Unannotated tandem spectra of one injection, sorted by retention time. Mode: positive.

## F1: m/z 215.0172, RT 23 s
m/z	relative abundance
124.062	7
140.021	9
163.007	9
168.893	7
169.990	7
170.011	10
170.044	12
179.059	4
184.125	8
190.993	5
193.055	8
208.994	5
215.018	100

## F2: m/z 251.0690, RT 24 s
m/z	relative abundance
85.031	10
97.894	10
129.985	17
130.032	12
130.939	10
140.024	10
141.993	11
178.050	13
186.020	44
209.048	11
233.022	14
236.054	10
238.051	20
251.070	100

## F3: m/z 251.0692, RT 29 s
m/z	relative abundance
85.028	9
115.961	9
134.939	8
167.141	9
177.001	15
191.040	11
195.912	11
213.053	10
220.041	10
223.068	9
234.951	17
235.943	9
242.041	11
251.071	100

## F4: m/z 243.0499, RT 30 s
m/z	relative abundance
131.050	31
160.025	10
164.068	10
168.047	16
169.074	10
188.066	11
188.999	12
189.054	100
211.041	13
212.043	16
225.037	12
229.087	27
241.148	12
243.046	80

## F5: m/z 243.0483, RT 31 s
m/z	relative abundance
131.049	29
162.875	13
165.945	13
169.052	16
189.056	100
190.002	15
191.038	14
192.010	15
197.092	21
213.049	22
229.085	20
232.063	13
241.153	15
243.046	95

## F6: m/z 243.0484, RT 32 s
m/z	relative abundance
131.047	11
159.045	10
175.027	9
186.955	9
189.054	53
194.006	8
200.070	16
201.052	11
218.067	12
219.075	8
229.084	19
230.065	12
241.157	16
243.047	100

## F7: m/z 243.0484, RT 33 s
m/z	relative abundance
85.029	11
131.053	24
134.056	12
140.049	16
175.041	20
185.068	14
187.009	11
187.046	26
189.055	41
221.014	11
229.087	13
237.032	10
239.976	11
243.050	100

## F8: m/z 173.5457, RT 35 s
m/z	relative abundance
85.029	6
97.027	13
98.976	6
110.013	10
116.975	6
128.991	6
136.077	7
140.039	6
145.056	7
150.013	6
162.038	14
166.823	5
171.011	9
171.042	100

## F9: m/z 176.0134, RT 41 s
m/z	relative abundance
112.006	23
115.055	31
124.973	33
125.006	38
129.994	36
132.036	24
134.944	25
141.095	27
153.001	35
157.033	24
158.001	42
158.970	33
160.080	100
161.084	32

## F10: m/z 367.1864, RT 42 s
m/z	relative abundance
108.099	10
127.043	9
132.085	9
160.077	45
160.099	9
221.198	14
225.037	9
283.148	9
291.051	11
319.069	13
321.286	9
322.125	18
365.105	35
367.190	100

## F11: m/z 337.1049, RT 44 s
m/z	relative abundance
159.969	7
204.986	5
219.188	5
243.078	7
250.024	7
253.014	5
262.027	7
273.062	7
284.115	11
296.145	5
296.882	5
312.934	8
335.136	12
337.109	100

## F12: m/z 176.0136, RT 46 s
m/z	relative abundance
145.035	79
147.051	97
158.011	62
160.093	100

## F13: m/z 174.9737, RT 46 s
m/z	relative abundance
81.993	5
132.002	7
147.039	6
149.103	6
150.015	6
152.009	9
152.954	9
158.006	5
164.056	9
174.974	100

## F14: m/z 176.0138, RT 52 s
m/z	relative abundance
106.976	27
129.012	25
133.073	59
138.960	46
145.034	30
147.025	59
147.049	54
150.016	34
150.969	48
156.957	100
158.968	29
166.985	75
173.987	73
176.015	43

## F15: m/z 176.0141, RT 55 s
m/z	relative abundance
97.004	39
106.989	32
113.131	23
143.014	36
146.999	26
147.046	25
149.062	25
150.015	53
154.990	25
155.089	32
156.966	100
157.962	49
158.972	47
173.929	18

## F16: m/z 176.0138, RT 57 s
m/z	relative abundance
84.958	15
89.039	17
97.007	23
129.018	42
130.039	22
134.940	15
138.917	22
138.951	23
150.016	23
154.007	15
157.985	21
158.015	43
170.040	100
176.013	34

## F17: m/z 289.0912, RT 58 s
m/z	relative abundance
85.026	9
157.998	8
223.092	10
229.088	43
234.055	13
238.920	10
243.098	13
251.067	28
259.113	9
269.084	20
275.074	12
285.019	13
287.116	14
289.090	100

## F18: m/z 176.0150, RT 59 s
m/z	relative abundance
106.991	30
115.981	45
117.931	48
125.002	32
129.014	47
135.943	30
140.995	43
145.027	50
157.046	40
158.004	32
164.177	63
176.013	100

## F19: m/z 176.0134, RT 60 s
m/z	relative abundance
76.007	44
134.940	52
147.042	32
150.017	71
156.965	48
158.003	90
158.961	25
161.040	36
166.988	46
176.014	100

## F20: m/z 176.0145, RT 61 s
m/z	relative abundance
116.975	33
129.013	39
134.950	49
142.076	29
156.931	39
156.953	16
157.977	29
158.003	92
158.056	29
158.972	30
166.978	20
169.986	25
176.013	100

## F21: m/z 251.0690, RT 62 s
m/z	relative abundance
153.006	8
153.079	7
158.984	7
173.013	8
177.156	8
187.042	10
198.964	8
228.022	9
230.028	9
230.050	9
234.955	36
235.938	11
236.037	13
251.068	100

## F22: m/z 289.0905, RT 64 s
m/z	relative abundance
166.051	5
183.079	6
205.036	4
217.057	4
227.057	6
229.089	31
242.052	6
243.047	29
245.056	5
246.909	5
251.071	14
271.076	7
285.010	10
289.090	100

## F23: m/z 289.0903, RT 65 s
m/z	relative abundance
204.038	6
214.068	9
226.001	6
228.053	8
229.088	14
230.090	12
243.045	18
251.067	13
267.087	8
275.077	7
280.022	8
284.861	7
287.108	10
289.089	100

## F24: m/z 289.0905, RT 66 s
m/z	relative abundance
141.018	4
175.041	13
183.119	4
201.088	5
215.056	4
229.087	14
243.018	4
243.048	17
251.071	5
256.900	5
269.041	6
277.071	4
287.114	14
289.092	100

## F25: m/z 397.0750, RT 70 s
m/z	relative abundance
105.037	13
121.065	30
127.042	12
128.039	7
145.050	10
177.008	8
185.028	7
239.026	9
257.035	12
268.122	9
356.166	8
371.020	8
390.044	11
397.075	100

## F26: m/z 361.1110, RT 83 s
m/z	relative abundance
85.027	13
105.035	39
145.048	13
159.030	15
163.073	20
166.050	16
177.055	16
199.101	14
213.106	13
274.069	13
317.121	54
330.039	13
359.190	31
361.112	100

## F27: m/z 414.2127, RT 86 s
m/z	relative abundance
97.028	4
105.036	5
121.065	36
122.069	2
127.038	8
136.065	2
145.054	2
152.107	27
174.073	2
177.055	4
188.062	2
237.027	2
396.204	6
414.215	100

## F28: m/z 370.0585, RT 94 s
m/z	relative abundance
105.023	4
127.042	3
145.030	17
147.046	4
149.062	5
153.124	4
175.012	3
177.055	100
178.057	10
215.020	3
220.999	4
248.995	4
285.012	4
327.158	5

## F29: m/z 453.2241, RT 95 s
m/z	relative abundance
83.049	4
85.027	6
148.075	7
160.077	33
161.076	5
177.056	15
178.053	11
178.085	5
187.059	3
191.117	4
206.046	39
220.100	3
442.660	4
453.224	100

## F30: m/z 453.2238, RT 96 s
m/z	relative abundance
127.041	13
145.084	14
148.075	33
149.095	13
153.126	16
160.077	22
177.056	37
178.049	24
206.046	94
227.098	15
229.086	30
241.146	39
259.158	15
453.219	100

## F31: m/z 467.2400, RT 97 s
m/z	relative abundance
145.049	5
160.077	11
163.040	8
177.057	10
205.135	7
214.971	5
225.112	7
255.121	5
299.054	5
333.158	5
362.869	5
443.049	7
465.206	8
467.242	100

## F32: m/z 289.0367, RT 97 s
m/z	relative abundance
132.978	22
160.079	20
161.013	24
177.052	31
202.086	58
214.129	22
224.994	44
229.088	100
230.115	24
231.133	20
248.987	26
266.072	22
266.998	49
272.128	54

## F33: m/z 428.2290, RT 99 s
m/z	relative abundance
128.070	54
149.056	7
151.052	8
177.055	6
188.094	76
189.095	12
209.129	8
331.065	7
339.016	8
406.070	7
426.107	6
426.160	12
426.203	7
428.230	100

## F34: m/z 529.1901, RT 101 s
m/z	relative abundance
177.056	11
224.139	6
271.042	8
289.054	6
322.051	7
381.193	7
386.127	6
397.878	6
413.146	7
423.199	11
441.178	7
485.203	6
527.183	7
529.189	100

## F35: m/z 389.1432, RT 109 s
m/z	relative abundance
145.047	15
175.043	15
177.055	21
193.122	15
207.068	30
225.080	28
227.167	15
259.094	16
266.085	14
303.107	69
349.132	16
369.118	21
387.127	14
389.145	100

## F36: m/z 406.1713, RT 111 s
m/z	relative abundance
112.075	47
140.071	97
141.074	13
158.078	27
159.071	12
162.055	14
177.056	30
225.152	19
229.089	13
273.041	10
284.114	100
302.126	39
386.249	17
404.130	14

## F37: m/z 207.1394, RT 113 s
m/z	relative abundance
95.085	16
103.076	8
131.081	9
144.006	9
147.043	9
147.080	11
147.120	11
150.098	9
151.081	11
161.065	9
175.041	14
177.016	15
189.124	9
207.141	100

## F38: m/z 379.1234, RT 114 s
m/z	relative abundance
81.033	13
85.029	46
105.019	47
127.041	64
131.071	18
145.050	47
159.028	11
172.086	20
173.100	11
213.043	15
243.087	68
244.084	12
377.102	12
377.142	100

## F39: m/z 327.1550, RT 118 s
m/z	relative abundance
167.070	10
205.119	16
228.070	8
239.072	16
240.091	8
245.089	8
255.069	8
258.082	8
271.095	13
285.111	26
286.117	12
294.118	8
298.086	10
327.159	100

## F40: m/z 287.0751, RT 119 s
m/z	relative abundance
109.099	6
119.049	9
155.028	8
166.161	7
175.035	13
185.023	8
197.042	6
207.063	19
252.953	6
254.049	6
262.945	15
265.063	20
274.073	8
287.073	100

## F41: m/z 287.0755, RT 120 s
m/z	relative abundance
164.027	5
175.039	11
207.026	6
207.062	11
218.961	5
221.065	7
229.101	13
244.932	9
265.038	9
265.071	10
266.074	16
271.990	5
278.082	7
287.076	100

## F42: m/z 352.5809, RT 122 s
m/z	relative abundance
130.086	18
177.053	21
230.036	16
242.048	24
245.037	40
251.035	15
263.036	18
281.041	19
287.059	15
290.057	42
323.052	17
332.068	100
341.026	14
341.076	41

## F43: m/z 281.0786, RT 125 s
m/z	relative abundance
97.030	12
98.977	13
109.028	23
120.044	100
153.132	15
165.050	17
209.127	14
229.090	14
252.067	14
255.081	17
262.074	14
264.090	18
268.080	13
269.062	12

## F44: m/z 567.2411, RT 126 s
m/z	relative abundance
85.028	6
227.165	5
259.120	39
277.131	7
284.115	7
302.127	19
337.105	19
379.165	6
391.077	5
421.176	9
439.189	14
481.206	70
482.206	13
567.241	100

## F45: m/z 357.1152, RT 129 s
m/z	relative abundance
107.089	11
131.090	10
152.076	15
167.110	17
177.046	11
197.121	52
199.116	11
244.106	16
266.049	14
303.056	11
317.061	20
355.118	13
355.178	22
357.118	100

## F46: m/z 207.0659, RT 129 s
m/z	relative abundance
91.056	28
109.074	8
115.053	10
119.048	29
120.079	8
147.045	18
153.135	13
175.033	12
177.008	8
184.974	15
185.974	8
191.974	8
196.053	8
207.066	100

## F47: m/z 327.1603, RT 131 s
m/z	relative abundance
143.087	7
168.064	11
211.081	8
213.053	8
239.075	38
241.049	13
253.086	16
268.149	8
271.101	22
281.107	8
285.112	20
297.105	20
310.058	12
327.162	100

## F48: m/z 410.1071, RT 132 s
m/z	relative abundance
129.022	5
130.082	4
163.031	7
164.046	4
188.094	18
203.067	3
227.077	4
228.078	4
324.104	5
335.099	5
358.084	5
366.121	10
388.901	4
410.103	100

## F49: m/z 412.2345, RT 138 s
m/z	relative abundance
128.069	16
142.085	10
149.097	6
185.044	5
188.094	100
189.094	6
194.114	5
215.105	6
222.105	5
243.050	5
248.128	7
325.130	5
405.096	6
412.234	97

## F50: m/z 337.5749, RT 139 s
m/z	relative abundance
98.976	9
121.100	8
147.071	8
159.000	10
203.003	11
206.070	7
254.062	11
266.045	30
288.049	8
297.873	8
313.067	24
317.061	14
326.068	100
335.063	9

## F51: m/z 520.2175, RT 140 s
m/z	relative abundance
119.049	8
121.066	14
147.045	14
152.107	14
175.040	33
202.095	3
207.065	100
208.071	10
219.098	5
259.092	4
351.105	7
369.121	6
498.493	4
520.223	89

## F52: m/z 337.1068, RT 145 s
m/z	relative abundance
97.066	13
128.065	12
138.093	12
182.050	11
205.038	15
213.043	11
234.055	20
267.178	11
276.904	11
294.102	12
330.988	14
335.064	19
335.116	17
337.108	100

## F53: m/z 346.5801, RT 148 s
m/z	relative abundance
143.005	14
163.143	20
165.094	15
177.055	17
184.076	14
190.029	13
201.005	13
205.045	20
241.083	13
287.053	100
317.066	17
326.061	13
334.074	13
335.072	22

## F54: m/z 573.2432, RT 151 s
m/z	relative abundance
127.046	11
146.059	10
153.057	10
161.049	10
177.054	9
207.066	31
208.072	19
266.054	13
310.088	10
346.248	9
348.249	9
423.101	10
571.257	12
573.250	100

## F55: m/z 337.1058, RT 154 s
m/z	relative abundance
127.032	7
137.134	12
139.114	9
178.062	7
206.977	6
207.064	7
235.062	7
267.789	11
281.979	7
305.154	8
316.086	7
326.058	8
335.070	14
337.105	100

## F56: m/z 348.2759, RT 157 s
m/z	relative abundance
161.010	7
161.132	7
171.117	7
207.067	6
257.071	6
273.074	12
312.244	9
319.080	9
328.078	14
329.120	7
330.263	10
331.267	8
346.262	10
348.277	100

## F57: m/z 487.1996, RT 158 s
m/z	relative abundance
222.108	13
223.134	15
225.152	16
237.190	13
259.098	19
293.124	13
328.148	18
425.184	24
469.182	100
470.188	33
484.161	16
484.216	58
485.106	82
485.231	16

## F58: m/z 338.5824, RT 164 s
m/z	relative abundance
161.015	25
165.989	14
177.056	21
187.062	21
195.098	14
229.085	29
236.244	17
237.031	17
245.037	16
251.029	15
257.092	17
271.061	100
274.052	15
309.074	26

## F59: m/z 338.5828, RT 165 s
m/z	relative abundance
86.095	22
100.050	22
179.033	22
227.074	21
231.040	20
260.095	29
271.060	100
272.067	29
288.083	43
309.064	45
316.098	22
318.064	22
327.077	31
332.662	22

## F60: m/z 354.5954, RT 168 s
m/z	relative abundance
143.007	13
153.021	28
161.009	12
177.057	31
191.006	11
219.015	28
237.027	16
286.049	14
303.087	40
317.096	12
325.047	13
325.075	55
334.079	61
343.090	100

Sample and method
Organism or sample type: Citrus sinensis
Mass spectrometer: maXis 4G
Preparation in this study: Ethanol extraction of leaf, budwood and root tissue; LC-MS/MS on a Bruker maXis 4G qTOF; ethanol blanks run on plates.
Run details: setting: orchard grove; strain: Hamlin scion; material: Leaf; disease rating: 3; extract: ethanol; genotype: rootstock Swingle
Title: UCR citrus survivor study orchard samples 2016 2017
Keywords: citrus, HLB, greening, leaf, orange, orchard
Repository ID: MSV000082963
